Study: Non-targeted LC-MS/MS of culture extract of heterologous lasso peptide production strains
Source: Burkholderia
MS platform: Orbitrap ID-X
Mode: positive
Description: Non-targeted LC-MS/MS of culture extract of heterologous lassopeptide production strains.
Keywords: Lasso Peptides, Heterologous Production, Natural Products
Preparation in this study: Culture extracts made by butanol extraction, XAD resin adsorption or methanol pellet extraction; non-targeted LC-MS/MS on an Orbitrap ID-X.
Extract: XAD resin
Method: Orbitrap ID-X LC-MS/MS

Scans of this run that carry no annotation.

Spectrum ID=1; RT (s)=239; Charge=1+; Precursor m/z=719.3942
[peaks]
84.045 [29]
86.098 [60]
130.088 [26]
157.100 [30]
172.075 [29]
175.111 [51]
185.095 [38]
187.147 [45]
198.091 [34]
203.106 [54]
213.127 [35]
215.143 [29]
216.102 [33]
242.118 [32]
255.113 [64]
273.125 [90]
356.163 [50]
368.200 [28]
374.175 [70]
439.204 [33]
440.186 [32]
457.213 [56]
475.223 [64]
552.288 [48]
570.299 [100]
571.281 [43]
588.311 [65]
719.401 [68]
END

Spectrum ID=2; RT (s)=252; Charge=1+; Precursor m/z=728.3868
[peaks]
84.046 [11]
84.082 [9]
86.062 [7]
86.098 [23]
102.057 [13]
116.072 [6]
127.089 [8]
155.084 [28]
183.152 [7]
187.110 [4]
197.132 [15]
211.147 [5]
213.126 [4]
215.144 [6]
225.128 [6]
241.086 [12]
256.134 [11]
259.098 [17]
284.130 [89]
300.160 [6]
354.172 [8]
369.220 [25]
397.217 [42]
483.219 [12]
498.233 [6]
514.297 [100]
611.305 [4]
615.371 [5]
END

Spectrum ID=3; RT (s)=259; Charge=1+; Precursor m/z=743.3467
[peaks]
84.046 [10]
84.082 [5]
86.098 [100]
102.057 [16]
116.072 [18]
200.143 [16]
211.112 [7]
215.143 [17]
228.139 [29]
241.087 [6]
268.098 [6]
269.082 [13]
352.120 [8]
357.184 [26]
370.132 [5]
380.117 [19]
398.128 [40]
416.139 [24]
456.255 [23]
465.207 [8]
483.218 [15]
501.229 [7]
504.289 [7]
511.214 [40]
529.224 [38]
555.325 [11]
610.284 [20]
628.295 [9]
END

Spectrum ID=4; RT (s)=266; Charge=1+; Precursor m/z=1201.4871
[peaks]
136.076 [4]
332.024 [6]
340.149 [8]
397.085 [24]
411.187 [12]
415.096 [37]
416.096 [3]
443.094 [3]
468.164 [5]
495.169 [20]
513.179 [100]
514.185 [5]
531.190 [12]
532.186 [3]
574.252 [9]
671.171 [7]
678.333 [3]
END

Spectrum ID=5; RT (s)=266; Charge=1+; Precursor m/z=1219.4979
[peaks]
141.103 [3]
332.023 [9]
340.152 [4]
397.087 [14]
398.070 [7]
411.190 [5]
415.098 [100]
443.093 [38]
468.157 [3]
495.170 [15]
513.182 [91]
513.265 [6]
514.180 [3]
531.192 [96]
574.251 [6]
1201.492 [4]
1209.654 [4]
END

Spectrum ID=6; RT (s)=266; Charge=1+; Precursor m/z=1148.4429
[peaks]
217.134 [18]
245.129 [4]
259.076 [2]
314.997 [4]
332.022 [12]
333.008 [2]
360.192 [8]
397.085 [18]
398.070 [8]
415.096 [100]
416.086 [4]
443.091 [40]
468.157 [6]
475.200 [7]
495.169 [21]
503.195 [14]
513.179 [95]
531.190 [90]
618.259 [6]
1026.491 [2]
1084.537 [3]
1130.427 [6]
END

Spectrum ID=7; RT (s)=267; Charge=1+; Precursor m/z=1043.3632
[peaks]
171.079 [5]
314.997 [4]
332.023 [7]
363.786 [4]
397.090 [18]
415.102 [60]
443.096 [28]
468.163 [5]
471.213 [9]
475.891 [4]
495.175 [18]
513.186 [100]
531.197 [60]
646.015 [9]
673.147 [4]
698.095 [4]
716.103 [8]
728.106 [7]
732.919 [5]
738.085 [5]
739.080 [5]
756.103 [10]
799.175 [7]
827.175 [6]
839.167 [7]
856.431 [5]
867.174 [10]
955.275 [38]
END

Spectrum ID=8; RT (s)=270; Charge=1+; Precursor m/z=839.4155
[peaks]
127.087 [4]
155.081 [23]
185.165 [4]
197.129 [4]
213.160 [2]
215.139 [2]
243.134 [3]
247.129 [4]
256.129 [11]
284.125 [100]
300.156 [5]
351.203 [2]
369.214 [26]
383.193 [2]
397.209 [52]
468.281 [8]
480.209 [5]
496.276 [23]
593.292 [5]
643.329 [59]
END

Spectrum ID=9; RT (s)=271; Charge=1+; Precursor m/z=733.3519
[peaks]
84.046 [22]
86.098 [27]
101.073 [18]
120.084 [22]
185.060 [16]
226.088 [22]
230.083 [71]
231.119 [15]
243.115 [15]
247.110 [42]
248.146 [15]
276.142 [20]
323.107 [23]
340.134 [19]
341.118 [28]
358.145 [100]
389.229 [17]
443.168 [29]
460.195 [19]
471.163 [15]
477.221 [16]
488.190 [26]
505.217 [78]
573.283 [17]
584.251 [27]
590.310 [25]
601.279 [35]
618.305 [77]
END

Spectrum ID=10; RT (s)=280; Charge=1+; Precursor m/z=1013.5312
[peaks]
120.080 [23]
169.133 [20]
183.149 [16]
197.128 [15]
213.123 [41]
217.133 [24]
245.128 [28]
278.150 [15]
342.181 [23]
343.185 [18]
395.230 [23]
427.271 [15]
455.265 [27]
456.268 [24]
478.266 [14]
542.265 [18]
555.336 [20]
583.324 [31]
584.327 [49]
655.367 [20]
661.338 [13]
682.393 [38]
683.395 [100]
689.334 [15]
738.420 [16]
774.423 [24]
802.416 [70]
915.463 [26]
END

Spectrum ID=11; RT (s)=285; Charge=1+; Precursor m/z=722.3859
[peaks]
84.082 [8]
86.060 [3]
86.097 [6]
89.108 [3]
116.064 [3]
116.072 [11]
134.037 [3]
150.057 [3]
213.128 [19]
214.130 [5]
238.085 [4]
266.054 [3]
266.083 [9]
273.060 [3]
333.193 [5]
334.180 [13]
395.125 [4]
435.246 [38]
463.241 [10]
480.267 [4]
481.252 [72]
508.206 [3]
526.266 [3]
548.332 [100]
576.329 [12]
594.338 [80]
677.376 [32]
705.371 [13]
END

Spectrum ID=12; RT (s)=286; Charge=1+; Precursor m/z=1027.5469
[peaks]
120.080 [15]
169.133 [16]
197.128 [11]
217.133 [19]
227.103 [5]
231.097 [7]
245.128 [23]
294.181 [5]
342.180 [26]
346.160 [11]
358.213 [12]
427.271 [20]
441.250 [9]
455.265 [33]
456.209 [11]
472.292 [13]
474.219 [8]
486.270 [15]
526.339 [7]
554.333 [14]
555.331 [7]
583.324 [54]
654.398 [23]
661.389 [8]
682.392 [89]
831.422 [7]
928.478 [19]
1027.545 [100]
END

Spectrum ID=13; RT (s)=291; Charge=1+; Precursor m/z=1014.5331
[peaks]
183.149 [17]
211.144 [10]
213.124 [38]
278.151 [10]
285.198 [6]
296.162 [15]
367.235 [10]
377.219 [7]
395.230 [15]
445.213 [7]
478.267 [14]
490.303 [6]
508.315 [11]
542.267 [14]
564.288 [6]
597.342 [6]
625.336 [7]
655.350 [20]
661.340 [9]
689.334 [12]
710.421 [12]
738.417 [19]
774.425 [20]
802.418 [72]
901.447 [8]
950.533 [12]
970.518 [7]
1014.532 [100]
END

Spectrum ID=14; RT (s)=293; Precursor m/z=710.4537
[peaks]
86.098 [4]
87.045 [25]
89.061 [100]
117.093 [3]
127.089 [3]
131.072 [5]
133.088 [58]
155.084 [12]
175.100 [4]
177.115 [12]
221.142 [2]
243.139 [2]
256.134 [5]
284.130 [36]
369.221 [8]
397.217 [13]
514.297 [20]
END

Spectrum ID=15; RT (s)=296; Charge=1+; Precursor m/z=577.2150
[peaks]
84.081 [100]
89.060 [3]
116.071 [2]
129.102 [3]
137.023 [2]
159.092 [3]
259.108 [2]
265.119 [4]
281.078 [28]
295.093 [2]
299.088 [11]
364.151 [58]
409.173 [4]
545.188 [4]
END

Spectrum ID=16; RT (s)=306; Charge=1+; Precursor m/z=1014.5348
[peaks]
181.098 [8]
183.150 [15]
211.145 [9]
213.124 [39]
278.151 [11]
285.198 [7]
296.162 [19]
351.203 [7]
367.235 [10]
377.220 [11]
395.231 [21]
445.211 [7]
478.268 [19]
490.304 [8]
508.313 [9]
542.266 [20]
597.343 [8]
655.348 [20]
661.341 [11]
689.335 [14]
710.425 [10]
738.417 [17]
774.420 [19]
802.417 [75]
899.471 [8]
901.451 [8]
950.536 [10]
1014.531 [100]
END

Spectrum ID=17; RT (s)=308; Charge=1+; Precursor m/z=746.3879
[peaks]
84.082 [5]
86.097 [4]
116.072 [3]
120.082 [2]
138.054 [2]
292.130 [4]
336.172 [3]
348.198 [5]
359.213 [10]
393.198 [15]
405.219 [14]
421.193 [6]
439.204 [9]
458.281 [5]
502.274 [29]
506.284 [3]
517.260 [2]
535.275 [6]
536.258 [42]
552.285 [3]
559.298 [2]
587.340 [4]
603.224 [3]
603.339 [100]
631.329 [4]
649.345 [74]
702.409 [7]
718.403 [2]
END

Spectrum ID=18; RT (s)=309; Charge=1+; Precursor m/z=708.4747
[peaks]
84.082 [5]
86.097 [2]
87.045 [17]
89.061 [100]
101.061 [3]
120.083 [2]
129.092 [2]
131.072 [4]
133.088 [59]
147.104 [4]
150.056 [2]
175.098 [3]
177.115 [13]
213.127 [2]
221.141 [3]
327.204 [2]
END

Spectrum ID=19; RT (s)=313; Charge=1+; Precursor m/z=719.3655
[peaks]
84.046 [7]
84.082 [2]
86.092 [2]
86.098 [15]
102.057 [5]
148.046 [8]
176.042 [28]
189.128 [2]
199.185 [5]
223.076 [2]
227.180 [3]
241.088 [23]
259.081 [6]
277.092 [14]
287.077 [4]
305.026 [3]
305.044 [7]
305.088 [100]
354.174 [2]
372.168 [7]
390.179 [25]
400.164 [6]
418.077 [3]
418.106 [5]
418.175 [89]
531.261 [37]
END

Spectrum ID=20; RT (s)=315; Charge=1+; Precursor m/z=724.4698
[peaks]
87.045 [26]
89.061 [100]
101.062 [2]
117.093 [2]
129.093 [2]
131.073 [5]
133.088 [64]
147.104 [3]
175.100 [4]
177.116 [14]
221.143 [3]
337.231 [3]
365.226 [2]
724.477 [2]
END

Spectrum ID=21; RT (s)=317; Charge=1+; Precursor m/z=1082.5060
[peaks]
124.087 [6]
137.094 [8]
180.112 [3]
267.127 [2]
283.123 [3]
315.320 [2]
375.214 [2]
388.223 [2]
569.336 [5]
581.332 [6]
583.349 [27]
599.349 [5]
629.349 [5]
641.355 [8]
642.359 [3]
643.371 [4]
656.357 [2]
712.374 [9]
740.420 [12]
741.382 [2]
742.382 [8]
770.373 [2]
772.394 [26]
800.388 [9]
802.409 [3]
1022.462 [2]
1079.477 [2]
1082.503 [100]
END

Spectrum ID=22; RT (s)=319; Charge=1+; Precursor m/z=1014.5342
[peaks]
183.150 [10]
211.145 [8]
213.124 [35]
278.152 [9]
296.163 [14]
351.204 [6]
367.236 [9]
377.221 [10]
395.231 [20]
445.214 [7]
478.269 [14]
490.306 [6]
508.315 [8]
542.268 [12]
597.344 [9]
625.337 [7]
627.360 [6]
655.353 [16]
661.341 [10]
689.336 [13]
710.425 [8]
738.421 [14]
774.426 [17]
802.420 [58]
899.468 [6]
901.449 [8]
950.537 [9]
1014.536 [100]
END

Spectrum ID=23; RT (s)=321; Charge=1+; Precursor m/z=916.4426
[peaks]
98.060 [3]
110.071 [4]
120.081 [81]
171.076 [5]
174.839 [4]
189.088 [25]
213.087 [6]
228.245 [4]
241.082 [19]
298.105 [75]
391.044 [7]
417.178 [27]
445.174 [96]
558.258 [53]
615.280 [100]
END

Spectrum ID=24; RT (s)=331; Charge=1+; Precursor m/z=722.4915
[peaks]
84.082 [2]
87.045 [17]
89.061 [100]
101.061 [4]
103.077 [4]
129.093 [3]
131.073 [4]
133.088 [63]
147.104 [6]
175.100 [3]
177.115 [14]
191.132 [3]
221.141 [3]
235.158 [2]
END

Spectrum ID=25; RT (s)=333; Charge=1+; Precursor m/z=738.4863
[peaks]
87.045 [25]
89.061 [100]
101.061 [5]
103.077 [6]
117.093 [2]
129.093 [3]
131.072 [5]
133.088 [56]
147.104 [8]
175.100 [4]
177.115 [11]
191.131 [2]
221.142 [3]
END

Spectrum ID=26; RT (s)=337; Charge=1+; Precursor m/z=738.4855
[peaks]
87.045 [20]
89.061 [100]
101.061 [5]
103.077 [4]
129.093 [2]
131.072 [4]
133.088 [67]
147.104 [5]
175.100 [3]
177.115 [13]
191.131 [3]
221.143 [3]
END

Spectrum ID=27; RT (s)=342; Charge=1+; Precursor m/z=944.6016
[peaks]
101.060 [3]
113.061 [2]
117.091 [4]
127.076 [2]
129.092 [3]
131.071 [11]
133.087 [100]
175.098 [7]
176.015 [2]
177.114 [23]
221.140 [5]
265.168 [4]
279.186 [2]
283.178 [4]
353.217 [3]
397.248 [2]
461.412 [2]
944.611 [8]
END

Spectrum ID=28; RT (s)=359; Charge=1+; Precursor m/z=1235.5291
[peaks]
128.107 [3]
154.086 [7]
176.808 [2]
208.134 [7]
268.155 [8]
298.215 [3]
316.228 [43]
376.248 [13]
398.273 [3]
424.246 [3]
442.260 [20]
452.213 [3]
460.269 [29]
478.279 [3]
502.282 [8]
524.612 [3]
540.236 [10]
558.246 [100]
600.262 [3]
618.266 [14]
637.815 [3]
END

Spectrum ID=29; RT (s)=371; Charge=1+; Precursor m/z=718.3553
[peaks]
84.082 [4]
98.061 [18]
99.045 [4]
128.108 [5]
150.057 [73]
150.093 [4]
152.072 [5]
154.089 [7]
165.069 [10]
166.053 [15]
177.069 [8]
179.084 [10]
183.079 [5]
195.079 [5]
208.137 [13]
268.159 [8]
309.114 [14]
330.212 [4]
332.229 [18]
446.262 [7]
458.260 [5]
462.255 [5]
491.285 [5]
509.296 [100]
551.308 [4]
569.319 [46]
640.329 [5]
658.346 [13]
END

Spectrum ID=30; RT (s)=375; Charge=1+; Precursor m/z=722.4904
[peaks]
87.045 [19]
89.061 [100]
101.061 [13]
103.077 [14]
129.093 [3]
131.072 [4]
133.088 [53]
147.104 [15]
175.100 [2]
177.115 [9]
191.131 [7]
205.147 [3]
235.159 [3]
249.174 [2]
END

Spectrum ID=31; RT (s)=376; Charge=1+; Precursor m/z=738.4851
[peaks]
84.082 [2]
87.045 [22]
89.061 [100]
101.061 [7]
103.077 [3]
131.072 [5]
133.088 [62]
147.104 [5]
175.099 [3]
177.115 [12]
221.142 [3]
END

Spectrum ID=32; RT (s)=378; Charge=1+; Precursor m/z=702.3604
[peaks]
87.045 [9]
89.061 [31]
98.061 [12]
99.045 [8]
105.071 [4]
107.087 [5]
110.098 [5]
111.082 [6]
128.109 [8]
133.088 [15]
145.103 [6]
159.119 [5]
165.069 [48]
177.115 [5]
183.080 [47]
208.137 [13]
221.096 [6]
226.148 [9]
239.108 [7]
268.159 [7]
309.115 [8]
327.125 [17]
446.263 [7]
527.286 [27]
545.297 [15]
572.308 [10]
624.341 [8]
642.352 [100]
END

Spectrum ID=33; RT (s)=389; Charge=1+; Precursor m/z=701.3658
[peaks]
86.097 [5]
87.045 [26]
89.061 [72]
90.064 [5]
98.061 [13]
99.045 [5]
110.098 [5]
133.088 [37]
134.091 [5]
150.057 [17]
150.093 [5]
152.072 [5]
154.088 [6]
164.072 [8]
173.019 [4]
177.114 [6]
206.084 [6]
208.136 [9]
268.159 [13]
294.103 [44]
296.118 [4]
446.262 [8]
509.311 [4]
512.274 [24]
539.285 [11]
591.312 [5]
609.330 [78]
669.352 [100]
END

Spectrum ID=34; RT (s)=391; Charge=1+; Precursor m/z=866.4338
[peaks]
102.055 [2]
148.043 [5]
176.038 [23]
199.181 [5]
227.176 [3]
241.082 [19]
259.075 [4]
277.086 [13]
287.071 [3]
305.081 [93]
372.159 [6]
390.170 [24]
400.154 [7]
418.165 [100]
513.237 [3]
531.247 [65]
644.331 [11]
701.352 [3]
END

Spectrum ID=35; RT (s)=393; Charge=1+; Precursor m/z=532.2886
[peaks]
73.029 [8]
83.050 [3]
87.045 [39]
89.061 [80]
90.064 [4]
98.061 [4]
101.061 [13]
103.077 [8]
131.072 [3]
133.088 [38]
134.092 [4]
147.104 [9]
177.115 [7]
191.130 [3]
199.061 [16]
332.224 [7]
338.214 [6]
356.173 [4]
356.225 [100]
412.253 [6]
426.269 [12]
430.264 [30]
434.262 [4]
452.284 [3]
472.267 [3]
488.305 [5]
514.283 [4]
532.296 [74]
END

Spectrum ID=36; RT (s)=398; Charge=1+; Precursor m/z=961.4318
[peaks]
98.060 [2]
110.096 [2]
120.044 [4]
128.107 [2]
154.086 [3]
176.057 [3]
208.133 [6]
268.154 [11]
295.094 [100]
313.105 [9]
316.228 [3]
327.197 [3]
442.259 [10]
502.280 [6]
586.187 [2]
883.404 [3]
901.409 [20]
END

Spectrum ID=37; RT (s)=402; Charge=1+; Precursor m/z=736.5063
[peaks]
87.045 [18]
87.082 [2]
89.061 [100]
101.061 [20]
103.077 [24]
117.093 [2]
129.093 [3]
131.072 [3]
131.109 [2]
133.088 [47]
145.088 [3]
147.104 [23]
161.120 [3]
177.115 [6]
191.131 [8]
205.147 [5]
235.159 [3]
249.175 [3]
END

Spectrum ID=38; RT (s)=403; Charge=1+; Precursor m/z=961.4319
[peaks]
120.044 [4]
128.107 [2]
176.056 [2]
208.133 [4]
268.155 [7]
295.094 [100]
313.105 [7]
316.227 [3]
442.260 [7]
502.281 [3]
586.191 [3]
883.397 [4]
901.408 [19]
END

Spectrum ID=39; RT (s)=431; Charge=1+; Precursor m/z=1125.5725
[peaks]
230.038 [2]
354.205 [6]
414.226 [3]
428.205 [5]
460.231 [18]
498.247 [8]
530.272 [27]
558.268 [33]
590.293 [100]
680.429 [2]
END

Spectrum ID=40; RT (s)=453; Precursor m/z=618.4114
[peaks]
80.055 [3]
85.065 [3]
87.045 [24]
89.060 [100]
90.064 [4]
101.060 [9]
102.068 [4]
103.076 [5]
117.092 [3]
129.092 [3]
131.071 [3]
133.087 [53]
134.090 [4]
147.103 [5]
177.114 [13]
191.130 [3]
221.141 [2]
235.157 [2]
END

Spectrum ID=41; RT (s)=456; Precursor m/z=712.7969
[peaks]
85.067 [3]
87.039 [6]
87.046 [33]
89.055 [17]
89.062 [100]
90.065 [4]
101.062 [6]
102.070 [11]
109.078 [3]
113.062 [3]
115.078 [2]
117.094 [5]
124.083 [6]
127.078 [2]
129.094 [4]
131.073 [4]
133.076 [7]
133.089 [57]
134.093 [4]
146.097 [4]
147.105 [2]
155.103 [2]
175.100 [3]
177.117 [19]
178.120 [2]
199.130 [2]
221.144 [4]
283.183 [3]
END

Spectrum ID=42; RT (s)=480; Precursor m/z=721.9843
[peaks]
85.066 [4]
87.045 [32]
89.061 [100]
90.064 [4]
101.061 [9]
102.069 [9]
103.077 [4]
109.077 [3]
117.093 [4]
124.083 [6]
127.077 [2]
129.093 [7]
131.072 [4]
131.091 [2]
133.088 [59]
134.092 [3]
146.096 [2]
147.104 [5]
173.120 [3]
175.099 [3]
177.115 [18]
191.131 [4]
221.143 [4]
235.158 [2]
END

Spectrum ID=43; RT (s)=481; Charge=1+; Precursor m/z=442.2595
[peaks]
67.054 [11]
73.028 [12]
81.034 [9]
81.070 [10]
87.044 [21]
89.060 [24]
98.060 [100]
110.097 [23]
119.086 [10]
128.107 [9]
131.086 [13]
133.086 [10]
133.101 [10]
136.076 [13]
141.055 [14]
143.086 [10]
145.101 [18]
154.087 [42]
157.101 [18]
159.118 [14]
171.117 [22]
180.139 [28]
185.133 [9]
199.149 [14]
208.134 [17]
354.246 [11]
382.239 [9]
442.262 [71]
END

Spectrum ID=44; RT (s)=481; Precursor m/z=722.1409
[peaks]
85.067 [5]
87.039 [5]
87.046 [35]
89.055 [15]
89.062 [100]
90.065 [5]
101.062 [9]
102.070 [9]
103.077 [3]
109.078 [3]
117.094 [6]
124.083 [6]
129.094 [6]
131.073 [4]
131.091 [4]
133.076 [8]
133.089 [59]
134.093 [5]
146.097 [4]
147.105 [5]
173.121 [3]
175.101 [2]
177.116 [18]
191.132 [3]
221.144 [4]
235.160 [2]
END

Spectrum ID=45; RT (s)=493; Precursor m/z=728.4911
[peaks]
85.066 [5]
87.045 [30]
87.064 [5]
89.061 [100]
90.064 [3]
94.072 [2]
101.061 [13]
102.069 [6]
103.077 [7]
109.077 [5]
117.093 [5]
124.083 [2]
127.078 [3]
129.093 [7]
131.072 [4]
131.091 [3]
133.088 [57]
134.092 [2]
147.104 [10]
173.120 [3]
175.099 [2]
177.115 [16]
191.131 [7]
221.142 [2]
235.159 [4]
END

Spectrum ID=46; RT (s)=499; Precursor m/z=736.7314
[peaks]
85.066 [3]
87.046 [38]
89.061 [100]
90.065 [5]
101.061 [9]
102.069 [9]
103.041 [5]
103.077 [3]
113.062 [3]
117.093 [6]
124.083 [6]
129.093 [5]
131.073 [5]
133.088 [56]
134.092 [3]
146.096 [5]
147.104 [5]
168.110 [3]
173.121 [2]
175.100 [3]
177.116 [18]
191.132 [2]
221.143 [4]
563.517 [2]
564.520 [2]
END

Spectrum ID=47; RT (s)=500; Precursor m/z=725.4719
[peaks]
85.066 [5]
87.045 [37]
89.061 [100]
90.064 [4]
101.061 [8]
102.069 [12]
103.041 [3]
103.077 [2]
113.061 [3]
117.093 [5]
124.083 [7]
127.078 [2]
129.093 [5]
131.072 [4]
131.090 [2]
133.088 [57]
134.092 [4]
146.096 [5]
147.104 [3]
168.110 [3]
175.100 [3]
177.115 [17]
191.131 [2]
221.142 [5]
283.180 [2]
END

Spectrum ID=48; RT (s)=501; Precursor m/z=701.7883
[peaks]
83.050 [3]
85.066 [4]
87.045 [39]
89.061 [100]
90.064 [5]
101.061 [10]
102.069 [9]
103.032 [3]
103.040 [17]
103.077 [3]
109.077 [4]
113.061 [2]
115.077 [2]
117.093 [6]
124.082 [5]
127.076 [2]
129.093 [7]
131.072 [4]
133.088 [53]
134.091 [3]
146.095 [3]
147.103 [3]
168.110 [2]
173.121 [2]
175.099 [3]
177.115 [18]
191.130 [3]
221.141 [3]
END

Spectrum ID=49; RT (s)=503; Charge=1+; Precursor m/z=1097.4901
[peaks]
238.053 [5]
248.059 [2]
250.053 [6]
268.064 [2]
291.076 [3]
292.066 [5]
293.074 [6]
294.080 [5]
311.060 [2]
318.207 [2]
326.071 [4]
348.128 [3]
474.196 [3]
490.190 [2]
500.176 [5]
516.188 [12]
517.192 [17]
518.186 [71]
534.214 [2]
576.211 [15]
577.213 [23]
578.208 [100]
END

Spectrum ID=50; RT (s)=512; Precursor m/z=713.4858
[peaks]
85.066 [5]
87.045 [31]
89.061 [100]
90.065 [3]
101.061 [12]
102.069 [6]
103.077 [5]
109.077 [3]
117.093 [4]
124.083 [3]
127.077 [2]
129.093 [7]
131.072 [5]
131.091 [4]
133.088 [53]
134.091 [3]
147.104 [7]
173.120 [3]
175.100 [2]
177.115 [16]
191.131 [6]
221.143 [2]
235.159 [3]
END

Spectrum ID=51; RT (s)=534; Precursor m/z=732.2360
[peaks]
85.066 [7]
87.045 [39]
89.061 [100]
90.064 [3]
101.061 [14]
102.069 [8]
103.077 [5]
109.077 [4]
117.093 [6]
124.083 [4]
127.077 [3]
129.093 [8]
131.073 [4]
131.091 [4]
133.088 [59]
134.091 [4]
147.104 [6]
173.120 [3]
175.099 [3]
175.117 [2]
177.115 [20]
191.131 [5]
221.143 [3]
235.159 [3]
END
